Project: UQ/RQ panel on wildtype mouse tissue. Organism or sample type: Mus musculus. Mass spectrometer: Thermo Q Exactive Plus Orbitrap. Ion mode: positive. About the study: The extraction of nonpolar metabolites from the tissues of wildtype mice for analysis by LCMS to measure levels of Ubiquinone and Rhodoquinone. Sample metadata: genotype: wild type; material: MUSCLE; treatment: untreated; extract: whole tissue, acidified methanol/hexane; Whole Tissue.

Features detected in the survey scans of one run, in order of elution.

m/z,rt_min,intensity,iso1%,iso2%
829.622,7.17,3.6e4,-,-
671.464,7.17,3.5e4,-,-
890.653,7.17,3.4e4,-,-
969.723,7.17,3.1e4,78,-
836.570,7.17,3.1e4,-,-
957.708,7.17,3.0e4,-,-
681.493,7.17,2.9e4,-,-
755.571,7.17,2.7e4,-,-
973.744,7.17,2.6e4,-,-
666.458,7.17,2.6e4,-,-
854.725,7.17,2.4e4,-,-
848.629,7.17,2.4e4,-,-
853.597,7.17,2.4e4,55,-
849.603,7.17,2.1e4,-,-
977.697,7.17,2.1e4,-,-
975.731,7.17,2.1e4,-,-
622.433,7.17,2.1e4,-,-
956.728,7.17,2.0e4,-,-
862.779,7.18,4.2e4,34,-
616.592,7.18,4.1e4,-,-
751.508,7.18,2.1e4,-,-
839.652,7.19,4.5e4,-,-
827.592,7.19,3.1e4,-,-
758.591,7.19,2.6e4,-,-
691.486,7.19,2.3e4,-,-
755.558,7.21,2.8e4,-,-
683.433,7.21,2.6e4,-,-
902.671,7.21,2.6e4,-,-
731.419,7.21,2.6e4,-,-
812.617,7.21,2.2e4,-,-
723.500,7.21,2.1e4,-,-
757.447,7.22,4.8e4,-,-
856.646,7.22,3.8e4,-,-
786.593,7.22,2.7e4,-,-
853.607,7.22,2.4e4,-,-
727.464,7.22,2.4e4,-,-
851.571,7.22,2.4e4,-,-
716.557,7.22,2.2e4,69,-
796.643,7.22,2.0e4,-,-
788.600,7.23,3.0e4,-,-
838.605,7.23,2.6e4,-,-
860.699,7.23,2.4e4,-,-
633.442,7.23,2.1e4,-,-
804.600,7.23,2.1e4,-,-
626.664,7.24,2.1e4,33,-
879.626,7.25,4.8e4,-,-
967.693,7.25,3.9e4,-,-
903.641,7.25,3.7e4,-,-
769.612,7.25,2.9e4,-,-
635.426,7.25,2.9e4,-,-
731.410,7.25,2.8e4,-,-
833.587,7.25,2.7e4,-,-
830.631,7.25,2.6e4,78,-
962.734,7.25,2.5e4,-,-
650.441,7.25,2.1e4,-,-
899.720,7.26,5.2e4,-,-
916.689,7.26,3.9e4,-,-
675.491,7.26,3.2e4,-,-
793.560,7.26,2.9e4,-,-
699.395,7.26,2.9e4,-,-
658.508,7.26,2.9e4,-,-
959.714,7.26,2.8e4,-,-
823.578,7.26,2.5e4,-,-
797.641,7.26,2.4e4,-,-
947.723,7.27,4.7e4,60,-
872.757,7.27,3.8e4,-,-
952.694,7.27,3.3e4,-,-
749.532,7.27,2.1e4,-,-
904.664,7.27,2.1e4,-,-
837.582,7.28,3.7e4,-,-
757.596,7.28,3.5e4,-,-
888.768,7.28,2.7e4,-,-
727.452,7.28,2.2e4,-,-
658.511,7.33,2.7e4,-,-
851.578,7.33,2.6e4,56,-
721.495,7.33,2.6e4,-,-
809.554,7.33,2.3e4,-,-
928.684,7.34,3.4e4,-,-
954.746,7.34,2.9e4,-,-
825.578,7.34,2.8e4,-,-
731.421,7.34,2.6e4,-,-
639.416,7.34,2.3e4,-,-
735.519,7.34,2.1e4,-,-
602.609,7.34,2.0e4,-,-
757.469,7.35,4.8e4,-,-
975.765,7.35,3.3e4,72,-
969.734,7.35,2.7e4,-,-
928.840,7.35,2.5e4,-,-
815.656,7.35,2.4e4,-,-
971.728,7.35,2.2e4,75,-
745.521,7.35,2.1e4,-,-
672.518,7.38,2.3e4,-,-
904.845,7.39,5.3e4,-,-
855.625,7.39,3.9e4,-,-
605.537,7.39,3.0e4,-,-
730.552,7.39,2.4e4,-,-
609.358,7.39,2.4e4,-,-
751.506,7.39,2.1e4,-,-
991.740,7.39,2.0e4,-,-
691.491,7.39,2.0e4,-,-
677.474,7.40,5.3e4,-,-
965.722,7.40,4.2e4,73,-
605.407,7.40,3.8e4,-,-
814.635,7.40,3.4e4,-,-
955.739,7.40,2.9e4,-,-
659.531,7.40,2.6e4,-,-
930.694,7.40,2.5e4,-,-
942.273,7.40,2.3e4,-,-
830.636,7.40,2.3e4,-,-
786.581,7.40,2.3e4,-,-
849.594,7.40,2.2e4,-,-
976.757,7.40,2.2e4,-,-
634.642,7.40,2.2e4,-,-
758.579,7.40,2.0e4,-,-
968.719,7.40,2.0e4,-,-
784.609,7.40,2.0e4,-,-
731.407,7.41,2.3e4,-,-
748.543,7.41,2.1e4,-,-
942.763,7.43,4.1e4,-,-
723.490,7.43,2.1e4,-,-
737.490,7.43,2.1e4,-,-
878.827,7.44,4.3e4,-,-
840.690,7.44,3.2e4,-,-
795.618,7.44,2.1e4,-,-
662.440,7.44,2.1e4,-,-
652.449,7.45,4.3e4,-,-
653.464,7.45,3.5e4,-,-
929.266,7.45,2.4e4,77,-
967.692,7.46,3.0e4,-,-
903.665,7.46,2.8e4,64,-
703.509,7.46,2.1e4,-,-
651.452,7.47,4.4e4,-,-
658.517,7.48,2.5e4,-,-
689.496,7.48,2.5e4,-,-
755.573,7.48,2.4e4,-,-
847.638,7.48,2.4e4,-,-
707.469,7.48,2.3e4,-,-
721.498,7.48,2.1e4,-,-
846.627,7.48,2.1e4,-,-
666.460,7.50,2.7e4,-,-
733.552,7.50,2.4e4,69,-
635.440,7.50,2.3e4,-,-
631.641,7.52,5.3e4,-,-
757.469,7.52,5.0e4,-,-
851.809,7.52,4.4e4,-,-
683.448,7.52,2.7e4,-,-
795.544,7.52,2.2e4,-,-
916.706,7.53,4.7e4,-,-
890.656,7.53,2.8e4,-,-
727.468,7.53,2.3e4,-,-
646.457,7.53,2.0e4,-,-
857.639,7.54,5.4e4,-,-
813.606,7.54,4.6e4,-,-
929.699,7.54,4.3e4,-,-
967.714,7.54,4.0e4,-,-
774.567,7.54,3.2e4,-,-
961.715,7.54,3.2e4,-,-
903.645,7.54,3.1e4,56,-
753.498,7.54,2.9e4,-,-
969.729,7.54,2.9e4,74,87
797.550,7.54,2.9e4,-,-
688.528,7.54,2.8e4,-,-
798.671,7.54,2.5e4,-,-
796.642,7.54,2.4e4,-,-
851.599,7.54,2.4e4,-,-
723.504,7.54,2.3e4,-,-
833.423,7.54,2.3e4,-,-
958.717,7.54,2.0e4,-,-
955.720,7.55,3.3e4,56,-
901.700,7.55,3.1e4,-,-
926.706,7.56,5.3e4,-,-
947.723,7.56,4.5e4,-,-
888.766,7.56,3.9e4,-,-
814.642,7.56,3.7e4,-,-
829.624,7.56,3.6e4,-,-
963.713,7.56,3.1e4,-,-
786.587,7.56,3.1e4,-,-
833.592,7.56,2.4e4,-,-
879.600,7.57,4.9e4,-,-
701.400,7.57,4.8e4,-,-
882.656,7.57,4.0e4,-,-
837.586,7.57,3.8e4,-,-
671.466,7.57,3.8e4,-,-
967.691,7.57,3.7e4,-,-
903.630,7.57,3.6e4,-,-
952.697,7.57,3.5e4,-,-
783.601,7.57,3.5e4,-,-
757.597,7.57,3.5e4,-,-
800.574,7.57,3.4e4,-,-
847.630,7.57,3.4e4,-,-
853.594,7.57,2.8e4,-,-
659.534,7.57,2.5e4,-,-
761.575,7.57,2.3e4,-,-
745.523,7.57,2.3e4,-,-
853.722,7.57,2.1e4,-,-
810.559,7.57,2.0e4,-,-
879.754,7.58,2.4e4,-,-
811.576,7.59,3.7e4,-,-
843.684,7.59,3.5e4,-,-
650.445,7.59,2.2e4,-,-
677.480,7.62,3.8e4,-,-
797.662,7.62,2.2e4,-,-
793.564,7.64,3.4e4,-,-
930.679,7.64,3.2e4,-,-
903.653,7.64,2.9e4,-,-
815.641,7.64,2.9e4,-,-
969.712,7.64,2.9e4,-,-
783.615,7.64,2.7e4,-,-
853.608,7.64,2.6e4,-,-
957.699,7.64,2.6e4,-,-
849.584,7.64,2.3e4,-,-
707.477,7.64,2.2e4,-,-
795.630,7.64,2.1e4,-,-
757.446,7.65,4.2e4,-,-
955.719,7.65,3.1e4,-,-
825.575,7.65,2.9e4,53,-
830.635,7.65,2.6e4,-,-
702.414,7.65,2.4e4,-,-
838.597,7.65,2.3e4,-,-
666.646,7.66,2.5e4,-,-
683.446,7.66,2.4e4,-,-
792.542,7.66,2.3e4,-,-
856.642,7.66,2.0e4,-,-
957.708,7.68,2.8e4,-,-
900.776,7.68,2.4e4,-,-
716.558,7.68,2.2e4,-,-
774.444,7.71,3.2e4,-,-
666.643,7.72,2.5e4,-,-
769.600,7.72,2.4e4,-,-
813.618,7.73,3.8e4,-,-
793.553,7.73,3.1e4,-,-
640.585,7.73,2.8e4,-,-
880.757,7.74,2.5e4,-,-
809.559,7.74,2.3e4,82,-
855.620,7.75,4.8e4,-,-
879.631,7.75,4.5e4,-,-
757.468,7.75,4.2e4,-,-
888.766,7.75,3.5e4,-,-
658.515,7.75,2.8e4,-,-
810.550,7.75,2.4e4,-,-
964.734,7.75,2.3e4,-,-
853.597,7.75,2.2e4,-,-
731.420,7.78,2.8e4,-,-
774.571,7.78,2.6e4,-,-
639.413,7.78,2.5e4,-,-
703.511,7.78,2.1e4,-,-
970.737,7.78,2.0e4,-,-
814.642,7.79,3.7e4,-,-
638.612,7.79,3.4e4,-,-
823.588,7.79,2.2e4,-,-
900.685,7.79,2.1e4,-,-
879.602,7.80,5.0e4,-,-
792.553,7.81,2.5e4,-,-
672.519,7.81,2.2e4,-,-
755.571,7.82,2.7e4,-,-
811.585,7.84,3.7e4,-,-
658.506,7.84,2.8e4,-,-
838.611,7.84,2.7e4,-,-
847.628,7.84,2.6e4,-,-
900.780,7.84,2.5e4,-,-
777.573,7.84,2.4e4,-,-
797.550,7.84,2.3e4,-,-
691.487,7.84,2.3e4,-,-
890.806,7.84,2.3e4,-,-
926.691,7.85,5.4e4,-,-
929.688,7.85,5.1e4,59,-
963.736,7.85,3.3e4,-,-
902.671,7.85,3.1e4,-,-
957.711,7.85,3.0e4,62,-
969.721,7.85,3.0e4,-,-
786.591,7.85,2.5e4,-,-
688.529,7.85,2.5e4,-,-
851.577,7.85,2.5e4,41,-
973.736,7.85,2.3e4,-,-
661.442,7.85,2.2e4,-,-
769.614,7.85,2.2e4,-,-
789.595,7.85,2.2e4,-,-
792.542,7.85,2.1e4,-,-
979.719,7.85,2.0e4,-,-
701.402,7.86,4.8e4,36,-
879.626,7.86,4.7e4,72,-
947.716,7.86,4.1e4,-,-
840.679,7.86,4.1e4,-,-
901.687,7.86,3.4e4,-,-
825.594,7.86,2.7e4,-,-
815.632,7.86,2.6e4,-,-
655.489,7.86,2.6e4,-,-
755.557,7.86,2.4e4,-,-
846.621,7.86,2.3e4,-,-
602.603,7.86,2.2e4,-,-
812.627,7.86,2.1e4,-,-
843.719,7.87,3.4e4,-,-
651.456,7.89,2.2e4,-,-
793.555,7.94,2.9e4,-,-
688.521,7.94,2.8e4,-,-
950.666,7.94,2.6e4,-,-
821.600,7.94,2.1e4,-,-
967.694,7.95,3.1e4,-,-
853.585,7.95,2.7e4,-,-
702.411,7.95,2.3e4,-,-
796.666,7.95,2.3e4,-,-
797.549,7.96,2.4e4,-,-
879.602,7.97,4.5e4,-,-
941.725,7.98,5.5e4,-,-
658.514,7.98,2.4e4,-,-
877.749,7.98,2.2e4,-,-
828.611,7.98,2.2e4,-,-
901.677,7.99,3.1e4,-,-
681.485,7.99,2.6e4,-,-
707.473,7.99,2.3e4,-,-
840.687,8.00,3.6e4,-,-
605.414,8.00,3.2e4,-,-
853.605,8.00,2.7e4,-,-
942.717,8.01,3.4e4,-,-
967.682,8.01,3.1e4,-,-
838.608,8.01,2.7e4,-,-
830.635,8.01,2.5e4,-,-
602.597,8.01,2.1e4,-,-
796.645,8.01,2.8e4,-,-
675.491,8.01,2.8e4,-,-
672.518,8.01,2.1e4,-,-
849.605,8.01,2.1e4,-,-
709.508,8.02,4.1e4,-,-
616.592,8.02,3.3e4,20,-
955.727,8.02,3.2e4,63,-
788.600,8.02,3.2e4,-,-
671.464,8.02,3.0e4,-,-
661.443,8.02,3.0e4,-,-
930.690,8.02,2.9e4,-,-
766.519,8.02,2.6e4,-,-
701.399,8.02,4.1e4,-,-
973.746,8.02,2.5e4,-,-
650.445,8.02,2.1e4,-,-
971.753,8.02,2.1e4,-,-
683.447,8.03,2.5e4,-,-
843.718,8.03,3.4e4,-,-
902.672,8.03,3.4e4,-,-
814.637,8.03,3.3e4,-,-
655.491,8.03,2.5e4,-,-
705.501,8.03,2.3e4,-,-
979.704,8.03,2.0e4,-,-
879.759,8.03,3.0e4,-,-
952.704,8.03,3.0e4,-,-
658.511,8.04,3.1e4,-,-
648.472,8.04,3.0e4,-,-
795.543,8.04,2.2e4,-,-
839.660,8.04,5.5e4,-,-
709.504,8.04,5.1e4,-,-
901.686,8.04,4.5e4,-,-
757.468,8.04,4.4e4,-,-
693.467,8.04,4.2e4,38,34
757.594,8.04,4.1e4,70,-
677.475,8.04,4.0e4,-,-
888.758,8.04,3.8e4,-,-
837.590,8.04,3.8e4,-,-
802.606,8.04,3.7e4,-,-
961.718,8.04,3.4e4,73,-
629.617,8.04,3.3e4,-,-
833.438,8.04,3.3e4,-,-
957.704,8.04,2.9e4,-,-
658.515,8.04,2.8e4,-,-
838.620,8.04,2.8e4,-,-
721.491,8.04,2.6e4,-,-
609.355,8.04,2.5e4,-,-
622.432,8.04,2.2e4,-,-
702.403,8.04,2.2e4,-,-
977.690,8.04,2.1e4,-,-
605.527,8.04,2.1e4,-,-
818.598,8.04,2.1e4,-,-
646.624,8.04,2.1e4,-,-
953.720,8.04,5.6e4,60,-
872.754,8.04,5.6e4,42,-
616.626,8.04,5.5e4,-,-
945.730,8.04,5.5e4,72,81
785.574,8.04,5.4e4,-,-
631.625,8.04,5.3e4,-,-
813.611,8.04,5.1e4,-,-
605.409,8.04,4.7e4,-,-
747.526,8.04,4.5e4,69,-
774.433,8.04,4.3e4,-,-
604.606,8.04,4.3e4,-,-
944.720,8.04,4.3e4,-,-
811.576,8.04,4.3e4,-,-
759.575,8.04,4.2e4,-,-
817.606,8.04,4.2e4,-,-
840.681,8.04,4.1e4,-,-
930.678,8.04,4.0e4,-,-
827.601,8.04,4.0e4,69,-
671.470,8.04,3.9e4,-,-
815.642,8.04,3.9e4,-,-
963.724,8.04,3.9e4,66,100
969.725,8.04,3.8e4,58,-
829.622,8.04,3.7e4,-,-
820.601,8.04,3.6e4,-,-
793.557,8.04,3.6e4,-,-
890.649,8.04,3.5e4,-,-
836.571,8.04,3.5e4,-,-
796.663,8.04,3.5e4,79,-
900.687,8.04,3.4e4,-,-
851.578,8.04,3.3e4,-,-
